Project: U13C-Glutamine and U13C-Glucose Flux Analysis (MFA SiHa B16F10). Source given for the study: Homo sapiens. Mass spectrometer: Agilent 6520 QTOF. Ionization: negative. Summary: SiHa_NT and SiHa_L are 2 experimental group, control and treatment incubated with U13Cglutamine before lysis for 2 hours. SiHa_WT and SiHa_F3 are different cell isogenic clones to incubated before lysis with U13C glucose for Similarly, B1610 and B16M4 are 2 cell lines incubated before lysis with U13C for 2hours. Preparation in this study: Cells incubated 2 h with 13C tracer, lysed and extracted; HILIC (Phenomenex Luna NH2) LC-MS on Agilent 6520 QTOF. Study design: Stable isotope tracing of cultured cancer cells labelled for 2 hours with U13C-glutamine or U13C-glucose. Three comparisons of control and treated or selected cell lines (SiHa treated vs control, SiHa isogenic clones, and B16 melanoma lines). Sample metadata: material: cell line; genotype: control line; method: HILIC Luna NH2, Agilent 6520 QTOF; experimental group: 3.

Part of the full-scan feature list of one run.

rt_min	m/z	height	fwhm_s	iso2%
23.20	276.927	1.3e3	35	-
23.20	198.955	1.2e3	65	-
23.22	176.895	3.7e3	15	-
23.22	434.970	1.3e3	92	-
23.24	276.879	1.7e3	69	-
23.24	312.985	1.5e3	98	-
23.24	516.807	1.3e3	5	-
23.25	332.875	1.4e3	21	-
23.27	452.825	1.2e3	43	-
23.27	597.816	1.1e3	14	-
23.29	233.040	1.5e3	13	-
23.30	314.882	1.3e3	9	-
23.30	168.961	1.2e3	10	-
23.30	192.067	1.0e3	8	-
23.32	264.010	1.1e3	8	-
23.35	348.858	1.5e3	43	-
23.35	379.907	1.4e3	36	-
23.35	314.890	1.2e3	11	-
23.35	175.957	1.1e3	58	-
23.39	168.963	1.4e3	135	-
23.39	308.835	1.1e3	31	-
23.40	192.069	1.3e3	166	-
23.42	285.046	1.7e3	37	-
23.42	356.846	1.1e3	60	-
23.44	176.895	3.1e3	24	-
23.44	120.039	1.5e3	9	-
23.44	141.016	1.2e3	40	-
23.44	255.233	1.1e3	61	-
23.47	272.089	1.2e3	70	-
23.47	191.019	1.0e3	28	-
23.50	285.095	1.1e3	28	-
23.50	340.895	1.1e3	13	-
23.52	138.935	2.8e3	8	-
23.52	212.913	2.1e3	10	-
23.54	478.833	1.5e3	12	-
23.59	330.898	2.2e3	80	-
23.59	614.783	1.2e3	132	-
23.59	433.290	1.1e3	10	-
23.59	417.873	1.0e3	36	-
23.62	254.959	1.6e3	12	-
23.62	253.019	1.6e3	17	-
23.64	595.788	1.9e3	42	-
23.65	211.915	1.4e3	39	-
23.67	374.854	2.0e3	126	-
23.69	212.915	2.1e3	9	-
23.69	516.803	1.5e3	22	-
23.69	276.878	1.5e3	13	-
23.70	432.832	1.8e3	104	-
23.70	318.145	1.0e3	16	-
23.72	452.829	1.3e3	10	-
23.72	681.797	1.1e3	6	-
23.74	233.044	1.4e3	11	-
23.75	379.908	1.7e3	101	-
23.80	253.022	1.7e3	7	-
23.80	593.778	1.1e3	124	-
23.82	271.880	1.3e3	64	-
23.85	212.912	2.3e3	21	-
23.85	177.033	1.1e3	6	-
23.87	622.822	1.5e3	49	-
23.87	551.813	1.3e3	28	-
23.89	176.977	1.7e3	9	-
23.89	249.018	1.2e3	55	-
23.90	640.781	1.6e3	153	-
23.90	392.852	1.2e3	23	-
23.90	320.886	1.1e3	77	-
23.92	177.039	1.3e3	10	-
23.94	982.992	1.2e3	9	-
23.95	314.885	1.7e3	27	-
23.95	168.961	1.2e3	8	-
23.97	442.870	2.5e3	247	-
23.97	408.825	1.0e3	14	-
23.99	188.902	1.0e3	20	-
24.02	413.855	3.6e3	13	-
24.02	176.895	2.9e3	29	-
24.02	253.020	1.9e3	87	-
24.02	516.806	1.5e3	25	-
24.02	195.033	1.5e3	26	-
24.05	176.045	2.5e3	238	-
24.05	233.044	1.5e3	11	-
24.05	621.827	1.1e3	21	-
24.07	312.985	1.6e3	47	-
24.07	452.826	1.2e3	30	-
24.09	436.969	1.9e3	187	-
24.09	174.059	1.7e3	38	-
24.09	276.927	1.3e3	50	-
24.09	621.821	1.1e3	60	-
24.10	134.972	1.5e3	19	-
24.10	176.980	1.4e3	8	-
24.10	559.809	1.2e3	37	-
24.10	538.800	1.1e3	9	-
24.10	373.865	1.1e3	21	-
24.12	595.789	2.2e3	12	-
24.14	682.789	2.2e3	214	-
24.15	432.836	1.5e3	6	53
24.17	212.914	2.2e3	25	-
24.19	270.933	1.6e3	13	-
24.20	520.847	3.3e3	243	-
24.20	314.880	2.0e3	16	-
24.22	314.886	1.6e3	11	-
24.22	408.833	1.2e3	7	-
24.24	760.766	1.7e3	74	-
24.25	150.940	1.6e3	51	-
24.27	441.872	3.2e3	243	-
24.27	176.927	2.8e3	12	-
24.27	561.808	1.1e3	14	-
24.29	285.048	1.7e3	70	-
24.29	192.070	1.0e3	22	-
24.30	413.859	3.8e3	64	-
24.32	260.919	2.2e3	124	-
24.32	432.833	2.1e3	14	-
24.32	248.870	1.0e3	49	-
24.34	596.812	2.7e3	75	-
24.34	285.045	1.6e3	14	-
24.34	332.879	1.4e3	30	-
24.34	276.930	1.3e3	5	-
24.34	561.814	1.1e3	21	-
24.35	380.905	3.1e3	233	-
24.35	348.859	1.4e3	20	-
24.35	761.766	1.3e3	179	-
24.35	350.910	1.0e3	14	-
24.37	655.788	2.1e3	7	-
24.39	499.842	2.9e3	228	-
24.39	264.008	1.3e3	82	-
24.39	276.926	1.2e3	8	-
24.40	701.795	1.0e3	110	-
24.42	538.806	1.1e3	61	-
24.42	392.851	1.1e3	23	-
24.44	1041.039	1.8e3	8	-
24.45	330.847	1.9e3	168	-
24.45	195.028	1.1e3	8	-
24.45	433.296	1.0e3	65	-
24.47	208.070	1.4e3	106	-
24.49	595.797	1.8e3	25	-
24.52	134.971	1.7e3	13	-
24.54	307.080	2.1e3	8	-
24.54	332.883	1.6e3	8	-
24.54	408.826	1.2e3	25	-
24.54	452.822	1.0e3	9	-
24.55	195.032	1.5e3	19	-
24.55	177.038	1.3e3	19	-
24.59	175.954	1.2e3	23	-
24.60	690.762	1.0e3	103	-
24.62	233.044	1.8e3	15	-
24.62	285.097	1.4e3	62	-
24.62	735.770	1.2e3	69	-
24.64	255.234	1.1e3	37	-
24.65	314.880	1.7e3	15	-
24.65	516.801	1.5e3	18	-
24.65	699.791	1.2e3	40	-
24.65	355.855	1.0e3	59	-
24.69	501.838	2.6e3	218	-
24.69	275.106	1.3e3	224	-
24.70	622.822	1.7e3	107	-
24.70	319.888	1.5e3	86	-
24.72	308.078	1.3e3	20	-
24.72	150.942	1.3e3	6	-
24.72	597.816	1.2e3	105	-
24.75	339.896	2.8e3	124	-
24.75	276.880	1.8e3	91	-
24.75	212.915	1.7e3	84	-
24.75	276.929	1.4e3	14	-
24.77	176.929	2.6e3	9	-
24.77	452.827	1.2e3	12	-
24.77	177.036	1.1e3	7	-
24.79	259.921	3.4e3	262	-
24.79	176.896	2.0e3	9	-
24.79	317.891	1.5e3	131	-
24.80	216.914	1.2e3	34	-
24.80	733.769	1.0e3	75	-
24.82	491.801	1.5e3	202	-
24.84	638.782	3.8e3	225	-
24.84	408.824	1.0e3	14	-
24.85	350.909	1.1e3	22	-
24.89	307.079	1.9e3	103	-
24.89	212.911	1.5e3	6	-
24.89	381.903	1.1e3	33	-
24.90	595.793	1.8e3	30	-
24.90	177.036	1.2e3	10	-
24.90	621.824	1.1e3	114	-
24.92	392.853	1.2e3	24	-
24.92	698.757	1.0e3	94	-
24.94	314.881	1.8e3	11	-
24.94	516.817	1.4e3	12	-
24.94	193.051	1.2e3	11	-
24.94	452.819	1.2e3	20	-
24.95	285.047	1.6e3	17	-
24.95	195.030	1.4e3	27	-
24.95	150.938	1.3e3	17	-
24.99	705.991	2.8e3	8	-
25.00	880.021	2.3e3	7	-
25.00	581.814	1.3e3	123	-
25.00	141.016	1.2e3	12	-
25.00	691.974	1.0e3	8	-
25.02	314.877	2.0e3	7	-
25.04	275.879	2.0e3	8	-
25.04	442.873	1.6e3	8	-
25.05	700.795	1.4e3	144	-
25.05	640.786	1.4e3	15	-
25.05	198.952	1.0e3	10	-
25.09	195.911	1.8e3	8	-
25.09	273.884	1.7e3	55	-
25.09	308.077	1.2e3	5	-
25.10	320.886	1.1e3	59	-
25.12	233.040	1.6e3	7	-
25.12	340.894	1.5e3	53	-
25.12	150.941	1.1e3	7	-
25.14	658.791	1.8e3	217	-
25.14	285.046	1.6e3	11	-
25.14	195.034	1.4e3	13	-
25.15	358.880	1.9e3	260	-
25.15	478.837	1.8e3	189	-
25.15	330.901	1.6e3	10	-
25.15	559.808	1.1e3	105	-
25.17	134.972	1.5e3	152	-
25.19	176.926	2.8e3	27	-
25.19	270.931	1.5e3	14	-
25.20	330.896	1.5e3	24	-
25.20	177.034	1.1e3	8	-
25.24	449.291	1.1e3	74	-
25.25	416.872	3.5e3	253	-
25.25	150.937	1.2e3	7	-
25.27	413.858	3.6e3	17	-
25.27	176.894	2.4e3	12	-
25.27	332.880	1.5e3	33	-
25.27	681.791	1.4e3	219	-
25.27	276.926	1.3e3	28	-
25.29	639.782	2.2e3	205	-
25.29	551.814	1.6e3	96	-
25.29	286.912	1.4e3	88	-
25.30	655.792	2.1e3	226	-
25.30	348.859	1.3e3	39	-
25.32	596.804	2.0e3	8	-
25.35	683.789	1.3e3	146	-
25.37	233.043	1.9e3	10	-
25.37	314.883	1.7e3	9	-
25.37	595.797	1.7e3	10	-
25.37	198.953	1.1e3	25	-
25.39	348.856	1.2e3	6	-
25.39	195.935	1.1e3	5	-
25.40	436.969	1.9e3	40	-
25.40	521.846	1.0e3	16	-
25.42	516.810	1.7e3	43	-
25.42	168.964	1.4e3	63	-
25.44	580.813	3.4e3	242	-
25.44	350.908	1.0e3	32	-
25.45	174.058	1.9e3	71	-
25.45	350.865	1.8e3	8	-
25.45	735.767	1.2e3	119	-
25.49	330.846	1.4e3	19	-
25.50	595.789	2.0e3	33	-
25.50	208.070	1.2e3	39	-
25.52	253.022	1.6e3	15	-
25.54	285.044	1.6e3	9	-
25.54	614.782	1.1e3	51	-
25.57	176.895	2.4e3	23	-
25.57	195.909	2.3e3	16	-
25.57	276.879	1.7e3	32	-
25.57	622.820	1.5e3	76	-
25.59	330.897	1.4e3	25	-
25.59	276.924	1.2e3	14	-
25.59	196.992	1.1e3	36	-
25.60	491.803	1.5e3	17	-
25.60	317.890	1.5e3	45	-
25.60	716.760	1.5e3	208	-
25.60	340.893	1.3e3	16	-
25.60	208.933	1.1e3	14	-
25.62	350.860	2.0e3	52	-
25.62	254.956	1.8e3	106	-
25.62	176.980	1.4e3	6	-
25.64	637.786	2.0e3	212	-
25.64	314.885	2.0e3	13	-
25.65	657.788	1.9e3	11	-
25.65	400.862	1.7e3	192	-
25.65	492.800	1.5e3	94	-
25.65	264.007	1.4e3	19	-
25.65	265.006	1.1e3	12	-
25.67	379.908	1.6e3	113	-
25.67	270.931	1.3e3	15	-
25.67	332.883	1.3e3	23	-
25.70	330.848	1.5e3	26	-
25.70	521.844	1.0e3	74	-
25.72	550.768	2.1e3	223	-
25.74	374.855	2.1e3	25	-
25.74	195.911	1.9e3	11	-
25.74	319.888	1.6e3	132	-
25.74	198.954	1.1e3	7	-
25.75	176.924	2.2e3	14	-
25.75	150.939	1.5e3	52	-
25.77	176.978	1.6e3	11	-
25.79	114.927	1.4e3	53	-
25.79	275.106	1.2e3	8	-
25.79	654.746	1.0e3	8	-
25.80	177.037	1.3e3	14	-
25.82	516.802	1.6e3	25	-
25.82	348.856	1.4e3	18	-
25.82	340.894	1.2e3	10	-
25.82	296.881	1.0e3	18	-
25.84	208.071	1.4e3	62	-
25.84	175.957	1.1e3	42	-
25.85	595.794	1.9e3	10	-
25.85	120.038	1.0e3	27	-
25.87	734.768	1.9e3	211	-
25.87	593.779	1.4e3	139	-
25.87	434.970	1.3e3	96	-
25.89	657.792	2.4e3	181	-
25.90	233.042	1.8e3	29	-
25.90	273.883	1.2e3	14	-
25.94	612.785	2.9e3	242	-
25.95	314.879	2.1e3	16	-
25.95	759.769	1.2e3	210	-
25.97	630.793	1.6e3	134	-
25.97	212.917	1.2e3	16	-
25.99	195.032	1.4e3	66	-
25.99	452.824	1.1e3	73	-
26.00	698.758	9.9e2	50	-
26.02	672.752	1.5e3	139	-
26.02	264.008	1.4e3	33	-
26.02	350.910	1.2e3	24	-
26.04	276.881	1.5e3	11	-
26.04	330.900	1.4e3	61	-
26.04	683.790	1.0e3	66	-
26.05	270.881	3.6e3	43	-
26.05	195.908	2.3e3	30	-
26.05	340.897	1.5e3	21	-
26.07	295.889	1.4e3	202	-
26.07	208.069	1.2e3	25	-
26.07	331.000	1.0e3	13	-
26.09	614.783	1.5e3	67	-
26.09	270.932	1.2e3	11	-
26.09	555.810	1.1e3	12	-
26.09	150.940	1.1e3	9	-
26.09	654.748	1.0e3	36	-
26.09	198.954	1.0e3	47	-
26.10	285.096	1.2e3	61	-
26.10	690.761	1.1e3	63	-
26.12	553.818	2.6e3	239	-
26.12	254.958	1.7e3	6	-
26.12	273.884	1.3e3	52	-
26.12	559.807	1.1e3	62	-
26.17	538.804	1.3e3	93	-
26.19	596.809	2.6e3	113	-
26.19	700.796	1.3e3	42	-
26.20	314.884	1.7e3	19	-
26.20	640.782	1.7e3	76	-
26.22	812.748	1.3e3	87	-
26.22	252.923	1.0e3	11	-
26.24	176.928	2.6e3	17	-
26.24	708.775	1.3e3	155	-
26.25	399.863	3.2e3	255	-
26.25	312.985	1.8e3	119	-
26.27	296.880	1.1e3	29	-
26.29	176.894	2.2e3	8	-
26.29	276.879	1.8e3	13	-
26.29	348.857	1.3e3	5	-
26.29	208.933	1.1e3	5	-
26.30	276.926	1.3e3	29	-
26.30	392.853	1.1e3	16	-
26.32	537.806	2.1e3	248	-
26.32	288.908	1.0e3	26	-
26.34	595.788	2.3e3	38	-
26.35	275.884	1.7e3	9	-
26.35	264.006	1.2e3	9	-
26.37	551.809	1.4e3	10	-
26.39	216.918	1.0e3	28	-
26.40	478.838	1.8e3	50	-
26.40	317.892	1.4e3	69	-
26.40	459.830	1.3e3	150	-
26.42	672.752	1.5e3	49	-
26.42	356.994	1.5e3	271	-
26.44	314.881	2.1e3	12	-
26.44	150.940	1.1e3	13	-
26.45	477.839	3.4e3	250	-
26.45	212.917	1.1e3	20	-
26.45	428.837	1.0e3	17	-
26.47	285.047	2.2e3	80	-
26.47	332.882	1.6e3	77	-
26.47	581.814	1.2e3	68	-
26.49	254.906	3.0e3	221	-
26.49	432.832	2.2e3	157	-
26.49	551.814	1.8e3	65	-
26.49	516.808	1.8e3	42	-
26.49	340.893	1.3e3	18	-
26.50	436.969	2.1e3	64	-
26.50	760.767	2.0e3	160	-
26.50	502.836	1.8e3	112	-
26.50	492.801	1.8e3	70	-
26.50	177.037	1.5e3	41	-
26.50	320.887	1.2e3	29	-
26.50	699.788	1.1e3	15	-
26.52	630.793	1.8e3	54	-
26.52	374.855	1.8e3	22	-
26.52	212.913	1.3e3	23	-
26.52	392.849	1.0e3	40	-
26.54	150.937	1.2e3	31	-
26.54	295.891	1.2e3	6	-
26.55	613.785	1.6e3	225	-
26.55	736.767	1.0e3	168	-
26.57	350.860	1.7e3	22	-
26.57	838.743	1.2e3	186	-
26.60	560.806	2.0e3	230	-
